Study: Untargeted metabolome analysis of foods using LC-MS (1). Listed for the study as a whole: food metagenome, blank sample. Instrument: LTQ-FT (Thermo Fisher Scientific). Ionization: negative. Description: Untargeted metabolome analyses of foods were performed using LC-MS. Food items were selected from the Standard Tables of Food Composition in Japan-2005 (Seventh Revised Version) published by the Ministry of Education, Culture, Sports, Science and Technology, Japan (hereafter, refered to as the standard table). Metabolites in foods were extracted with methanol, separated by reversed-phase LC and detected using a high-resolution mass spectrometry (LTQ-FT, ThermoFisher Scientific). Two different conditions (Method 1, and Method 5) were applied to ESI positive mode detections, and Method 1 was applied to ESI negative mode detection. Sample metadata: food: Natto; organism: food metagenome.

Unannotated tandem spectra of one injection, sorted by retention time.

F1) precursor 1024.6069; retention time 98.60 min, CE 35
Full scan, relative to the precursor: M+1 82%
    peak 339.3405 6
    peak 470.3322 3
    peak 669.3914 3
    peak 678.5228 6
    peak 682.5482 4
    peak 687.5693 2
    peak 696.5465 7
    peak 780.5643 4
    peak 798.4528 3
    peak 958.5820 3
    peak 988.4929 19
    peak 1006.0083 12
    peak 1006.6478 100

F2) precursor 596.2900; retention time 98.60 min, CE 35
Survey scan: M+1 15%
    peak 223.0596 2
    peak 240.9996 42
    peak 242.1392 3
    peak 279.2646 100
    peak 315.0449 37
    peak 316.1468 7
    peak 415.2455 37
    peak 416.2681 17

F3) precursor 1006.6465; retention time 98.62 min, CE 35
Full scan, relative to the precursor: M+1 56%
    peak 339.2651 4
    peak 452.4387 5
    peak 664.4990 19
    peak 665.4883 2
    peak 776.4745 3
    peak 794.5184 3
    peak 831.5532 3
    peak 970.6438 15
    peak 988.5886 100

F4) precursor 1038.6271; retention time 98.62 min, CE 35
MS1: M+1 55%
    peak 339.2749 3
    peak 357.2792 2
    peak 678.5664 9
    peak 683.5487 2
    peak 696.4781 9
    peak 794.4177 4
    peak 812.3927 3
    peak 1002.6221 13
    peak 1020.5441 100

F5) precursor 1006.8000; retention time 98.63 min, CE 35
    peak 339.2658 5
    peak 452.3505 6
    peak 664.5327 20
    peak 776.5126 4
    peak 794.5634 3
    peak 831.5945 2
    peak 970.5923 13
    peak 988.6090 100
    peak 989.5723 2

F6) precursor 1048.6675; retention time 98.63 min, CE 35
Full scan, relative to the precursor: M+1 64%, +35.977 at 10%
    peak 452.2886 8
    peak 470.4555 5
    peak 706.5853 5
    peak 776.5508 10
    peak 794.5027 100
    peak 804.4198 5
    peak 812.4956 61
    peak 1012.5648 6
    peak 1030.5994 92

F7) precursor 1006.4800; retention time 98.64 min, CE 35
    peak 323.3014 2
    peak 339.2768 5
    peak 452.3541 5
    peak 664.5129 20
    peak 665.5585 3
    peak 776.5050 3
    peak 794.5977 3
    peak 831.6732 2
    peak 970.6355 14
    peak 988.6250 100

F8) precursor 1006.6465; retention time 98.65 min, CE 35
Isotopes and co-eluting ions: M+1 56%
    peak 339.3298 5
    peak 452.3861 5
    peak 664.5840 20
    peak 665.6002 2
    peak 776.5884 4
    peak 794.5522 3
    peak 831.6191 2
    peak 970.6982 15
    peak 988.6102 100

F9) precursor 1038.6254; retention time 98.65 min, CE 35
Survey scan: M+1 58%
    peak 339.2850 2
    peak 357.3241 2
    peak 470.3870 3
    peak 678.5500 8
    peak 696.6055 8
    peak 794.5421 4
    peak 812.6047 3
    peak 1002.5471 14
    peak 1020.0392 16
    peak 1020.7076 100

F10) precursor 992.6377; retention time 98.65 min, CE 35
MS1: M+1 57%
    peak 650.5137 8
    peak 651.4878 17
    peak 652.5867 4
    peak 749.4325 4
    peak 957.4816 11
    peak 958.6309 5
    peak 975.6029 100
    peak 976.6180 39

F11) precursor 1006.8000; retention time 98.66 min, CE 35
    peak 339.2644 4
    peak 452.3433 6
    peak 664.5363 21
    peak 665.6570 2
    peak 762.5623 2
    peak 776.4944 3
    peak 794.4824 4
    peak 831.6254 3
    peak 970.5981 12
    peak 988.6082 100
    peak 989.4968 3

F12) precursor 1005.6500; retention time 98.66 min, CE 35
    peak 452.6646 31
    peak 665.5157 25
    peak 988.6472 100

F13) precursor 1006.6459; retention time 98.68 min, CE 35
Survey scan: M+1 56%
    peak 339.2906 4
    peak 452.3356 4
    peak 664.5009 20
    peak 665.5058 2
    peak 776.4980 3
    peak 794.4789 3
    peak 970.6472 12
    peak 988.5955 100

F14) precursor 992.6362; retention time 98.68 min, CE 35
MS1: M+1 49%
    peak 424.4297 2
    peak 650.4506 4
    peak 651.5341 13
    peak 818.7343 3
    peak 957.5695 9
    peak 958.7391 3
    peak 975.5743 100
    peak 976.6165 33

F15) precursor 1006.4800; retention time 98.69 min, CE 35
    peak 339.2369 6
    peak 452.3434 5
    peak 664.5201 19
    peak 665.5550 3
    peak 776.5090 4
    peak 794.4812 2
    peak 831.6359 2
    peak 970.6584 17
    peak 988.6042 100

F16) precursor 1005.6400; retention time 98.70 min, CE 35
    peak 874.1989 37
    peak 970.3398 100

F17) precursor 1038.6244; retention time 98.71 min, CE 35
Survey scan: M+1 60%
    peak 678.6342 5
    peak 679.5043 6
    peak 696.4996 4
    peak 697.6323 6
    peak 1003.5323 10
    peak 1021.5645 100

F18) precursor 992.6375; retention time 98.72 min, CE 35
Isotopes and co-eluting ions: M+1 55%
    peak 650.5102 21
    peak 651.6026 7
    peak 748.5062 2
    peak 766.4515 3
    peak 956.6406 10
    peak 957.6638 8
    peak 974.6224 100
    peak 975.5828 65

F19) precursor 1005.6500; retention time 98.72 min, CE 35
    peak 776.3796 74
    peak 942.7054 68
    peak 988.6071 100

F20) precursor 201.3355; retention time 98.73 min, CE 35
    peak 184.8597 100

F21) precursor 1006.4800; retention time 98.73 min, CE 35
    peak 339.3130 5
    peak 452.3648 6
    peak 664.5092 19
    peak 665.5563 3
    peak 776.5766 3
    peak 794.5842 2
    peak 831.6954 2
    peak 970.6282 15
    peak 988.6353 100

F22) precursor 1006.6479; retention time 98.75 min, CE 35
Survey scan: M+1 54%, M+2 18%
    peak 339.2986 6
    peak 452.3785 7
    peak 453.4380 2
    peak 664.5519 24
    peak 665.5452 11
    peak 762.4709 2
    peak 776.4526 3
    peak 794.5416 3
    peak 831.5958 3
    peak 970.5469 13
    peak 971.6201 10
    peak 988.5944 100
    peak 989.6348 67

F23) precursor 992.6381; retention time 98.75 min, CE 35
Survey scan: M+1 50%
    peak 311.2435 3
    peak 339.3127 3
    peak 452.4044 4
    peak 650.5109 20
    peak 665.5448 2
    peak 666.6282 4
    peak 956.6610 12
    peak 974.5251 100

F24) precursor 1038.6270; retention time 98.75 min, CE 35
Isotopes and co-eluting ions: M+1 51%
    peak 339.2356 3
    peak 357.2813 5
    peak 470.3958 4
    peak 471.4689 2
    peak 678.5215 9
    peak 679.5027 7
    peak 683.5610 2
    peak 696.5325 11
    peak 697.5360 8
    peak 794.4015 3
    peak 795.4602 3
    peak 812.4283 2
    peak 1002.6974 11
    peak 1003.5906 14
    peak 1020.6948 84
    peak 1021.6003 100

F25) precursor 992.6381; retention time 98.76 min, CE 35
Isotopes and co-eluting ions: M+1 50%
    peak 323.2893 2
    peak 339.2891 2
    peak 424.4282 3
    peak 650.5089 20
    peak 651.5715 8
    peak 748.5549 4
    peak 766.0986 2
    peak 817.4596 4
    peak 818.4141 2
    peak 956.6055 12
    peak 957.5419 9
    peak 974.6587 100
    peak 975.6213 73

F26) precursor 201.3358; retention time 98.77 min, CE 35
    peak 676.1920 100

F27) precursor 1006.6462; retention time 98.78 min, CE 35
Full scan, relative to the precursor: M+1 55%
    peak 339.3040 5
    peak 452.3369 6
    peak 453.4090 2
    peak 664.4984 20
    peak 665.5225 11
    peak 683.4111 2
    peak 762.5105 2
    peak 776.5208 3
    peak 794.5597 3
    peak 831.6090 3
    peak 970.6104 14
    peak 971.7231 9
    peak 988.6570 100
    peak 989.6334 62

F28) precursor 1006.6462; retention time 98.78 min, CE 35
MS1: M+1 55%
    peak 339.2496 3
    peak 340.2939 2
    peak 452.4008 3
    peak 453.4089 4
    peak 664.5648 7
    peak 665.5787 16
    peak 666.5853 7
    peak 795.5197 3
    peak 971.6499 13
    peak 972.7806 7
    peak 989.6578 100
    peak 990.6083 50

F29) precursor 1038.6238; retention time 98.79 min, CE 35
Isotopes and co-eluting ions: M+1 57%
    peak 339.2349 3
    peak 357.2842 3
    peak 452.4954 2
    peak 470.3575 2
    peak 678.5441 3
    peak 679.3689 4
    peak 697.6383 7
    peak 795.8116 4
    peak 1002.7025 4
    peak 1003.6899 13
    peak 1020.6907 27
    peak 1021.5754 100

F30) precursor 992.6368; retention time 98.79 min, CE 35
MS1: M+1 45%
    peak 311.2984 4
    peak 339.2284 3
    peak 424.2033 2
    peak 452.3715 2
    peak 650.5856 21
    peak 667.5844 3
    peak 748.5775 3
    peak 956.5663 14
    peak 973.2831 3
    peak 974.5654 100

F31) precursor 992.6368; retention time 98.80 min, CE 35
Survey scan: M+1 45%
    peak 311.3651 3
    peak 424.4481 5
    peak 650.5472 16
    peak 651.6336 6
    peak 665.4971 3
    peak 668.9254 3
    peak 748.4360 3
    peak 956.6196 8
    peak 957.6729 3
    peak 974.5935 100
    peak 975.5988 39

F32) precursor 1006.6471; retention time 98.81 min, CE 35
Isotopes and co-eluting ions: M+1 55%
    peak 323.2300 3
    peak 339.3912 8
    peak 422.4366 2
    peak 452.3878 8
    peak 453.3923 2
    peak 664.5211 21
    peak 665.5650 17
    peak 762.3676 2
    peak 776.5936 2
    peak 794.5924 4
    peak 795.5950 3
    peak 970.5706 12
    peak 971.6350 13
    peak 988.6385 91
    peak 989.6079 100

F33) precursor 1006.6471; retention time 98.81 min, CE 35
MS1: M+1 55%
    peak 339.3609 4
    peak 340.3516 3
    peak 452.3226 3
    peak 453.4976 4
    peak 664.6377 9
    peak 665.5668 17
    peak 666.5495 8
    peak 777.5647 3
    peak 795.5706 3
    peak 832.5906 2
    peak 971.6509 12
    peak 972.6123 10
    peak 989.6238 100
    peak 990.6711 65

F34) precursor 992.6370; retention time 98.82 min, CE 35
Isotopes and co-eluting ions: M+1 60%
    peak 323.2249 3
    peak 339.2861 4
    peak 424.3613 4
    peak 452.4281 3
    peak 650.4940 19
    peak 665.4918 3
    peak 666.6403 3
    peak 667.5060 3
    peak 748.5126 5
    peak 817.5673 2
    peak 956.6547 15
    peak 973.9932 16
    peak 974.6973 100

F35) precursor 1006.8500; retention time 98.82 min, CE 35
    peak 339.2233 4
    peak 452.3950 5
    peak 664.4935 19
    peak 665.5835 5
    peak 776.5082 3
    peak 794.6190 3
    peak 831.6240 4
    peak 970.6830 13
    peak 988.5831 100
    peak 989.7402 8

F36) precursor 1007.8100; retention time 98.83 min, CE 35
    peak 339.3056 4
    peak 453.3443 2
    peak 664.5812 5
    peak 665.5522 12
    peak 777.5604 2
    peak 971.7188 13
    peak 989.5698 100

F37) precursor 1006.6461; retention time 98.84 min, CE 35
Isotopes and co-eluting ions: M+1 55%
    peak 339.3008 4
    peak 340.3751 2
    peak 452.4663 3
    peak 453.4677 3
    peak 664.5801 7
    peak 665.5946 17
    peak 666.5992 7
    peak 795.6245 2
    peak 971.6088 13
    peak 972.7268 7
    peak 989.6764 100
    peak 990.5933 48

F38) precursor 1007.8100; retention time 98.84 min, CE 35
    peak 339.3500 3
    peak 452.3239 2
    peak 664.5070 6
    peak 665.5295 14
    peak 971.6691 13
    peak 989.5725 100

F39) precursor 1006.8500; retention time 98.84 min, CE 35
    peak 323.2686 2
    peak 339.3204 4
    peak 452.4878 5
    peak 664.4927 19
    peak 665.4666 2
    peak 762.5702 2
    peak 776.5128 3
    peak 794.6107 3
    peak 831.5886 2
    peak 970.6967 14
    peak 988.6050 100
    peak 989.5260 6

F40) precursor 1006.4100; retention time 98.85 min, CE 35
    peak 339.3030 5
    peak 452.3888 5
    peak 664.5552 25
    peak 665.5643 2
    peak 776.5683 3
    peak 794.5288 3
    peak 831.6364 3
    peak 970.7146 16
    peak 988.6124 100
